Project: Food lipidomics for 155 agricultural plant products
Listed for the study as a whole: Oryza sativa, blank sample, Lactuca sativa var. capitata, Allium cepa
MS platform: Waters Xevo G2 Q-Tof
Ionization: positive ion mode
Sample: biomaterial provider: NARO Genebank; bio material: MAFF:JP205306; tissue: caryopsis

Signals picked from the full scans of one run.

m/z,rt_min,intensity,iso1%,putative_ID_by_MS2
654.599,5.57,2.5e3,61,
1186.014,5.57,2.0e3,-,
683.595,5.57,1.9e3,27,
227.127,5.57,1.9e3,-,
682.592,5.57,1.9e3,-,
612.556,5.59,2.4e5,40,DG 34:1; C37H70O5 [M+NH4]+
617.511,5.59,1.9e4,45,
595.530,5.59,9.3e3,44,
633.486,5.59,7.8e3,42,
653.580,5.59,5.9e3,-,
551.503,5.59,4.8e3,35,
313.272,5.59,3.4e3,26,
627.568,5.59,2.0e3,-,
826.675,5.62,3.5e3,-,
577.518,5.67,4.9e3,46,
639.470,5.67,2.0e3,-,
638.571,5.69,4.0e5,44,DG 36:2; C39H72O5 [M+NH4]+
659.500,5.69,9.6e3,58,
339.289,5.69,6.6e3,37,
680.604,5.69,6.3e3,27,
666.601,5.69,4.4e3,53,
652.549,5.69,3.9e3,-,
622.544,5.69,3.5e3,-,
709.608,5.69,2.6e3,-,
643.527,5.71,2.1e4,42,
652.587,5.71,5.3e3,-,
708.618,5.71,2.1e3,-,
603.532,5.76,5.0e3,61,
764.639,5.76,4.3e3,39,
678.566,5.76,4.1e3,-,
664.587,5.81,6.8e3,57,
593.598,5.83,1.4e4,32,
670.631,5.83,4.7e3,-,
640.620,5.84,3.3e3,62,
791.659,5.86,2.8e3,-,
670.639,5.87,2.3e3,-,
790.655,5.88,4.1e3,-,
854.683,5.88,1.8e3,-,
704.613,5.88,2.7e3,50,
682.634,5.91,1.1e4,50,
427.379,5.91,2.0e3,-,
704.613,5.92,2.1e3,-,
805.667,5.92,2.0e3,-,
227.129,5.92,2.0e3,-,
419.315,5.93,4.1e3,-,
804.671,5.93,2.8e3,-,
279.160,5.94,2.5e3,-,
894.691,5.95,2.2e3,-,
873.719,5.95,2.9e3,-,
279.158,5.96,2.5e3,-,
392.287,5.96,2.7e3,-,
894.703,5.96,2.4e3,45,
872.717,5.97,4.4e3,-,
228.197,5.97,2.8e3,-,
169.088,5.98,1.9e3,-,
615.567,6.00,2.0e3,-,
559.465,6.00,3.1e3,-,
614.570,6.01,4.8e3,57,
842.684,6.01,4.6e3,59,
847.636,6.01,2.3e3,-,
559.471,6.03,3.9e3,-,
654.566,6.04,2.1e3,-,
169.087,6.04,2.1e3,-,
854.685,6.04,2.5e3,-,
684.647,6.08,3.0e4,48,
517.295,6.08,1.1e4,33,
706.629,6.08,5.5e3,53,
654.628,6.08,2.1e3,-,
640.586,6.10,2.5e4,47,DG 36:1; C39H74O5 [M+NH4]+
645.544,6.10,3.7e3,-,
646.544,6.10,2.5e3,-,
681.593,6.10,1.8e3,-,
766.655,6.12,4.0e3,56,
680.582,6.12,3.2e3,-,
661.515,6.12,1.9e3,-,
830.676,6.12,1.8e3,-,
666.646,6.15,1.8e3,-,
279.158,6.16,2.5e3,-,
877.635,6.16,2.5e3,37,
129.103,6.16,1.8e3,-,
792.669,6.18,4.5e3,-,
856.700,6.18,1.3e4,61,
861.655,6.18,5.1e3,50,
793.676,6.20,2.5e3,-,
818.684,6.24,1.4e4,51,C50H92NO7+
823.641,6.25,5.6e3,58,
835.640,6.27,2.9e3,-,
666.601,6.28,7.8e3,48,
830.685,6.28,6.6e3,55,
170.129,6.28,3.0e3,-,
668.652,6.34,3.6e4,43,
690.635,6.34,5.1e3,46,
871.571,6.34,2.1e3,55,
698.663,6.35,9.9e3,50,
690.632,6.35,5.6e3,42,
720.643,6.35,2.3e3,44,
710.659,6.39,2.4e3,47,
832.700,6.41,3.5e4,52,Sitoindoside I; C51H90O7 [M+NH4]+
837.654,6.41,1.1e4,52,
910.746,6.41,1.8e3,55,
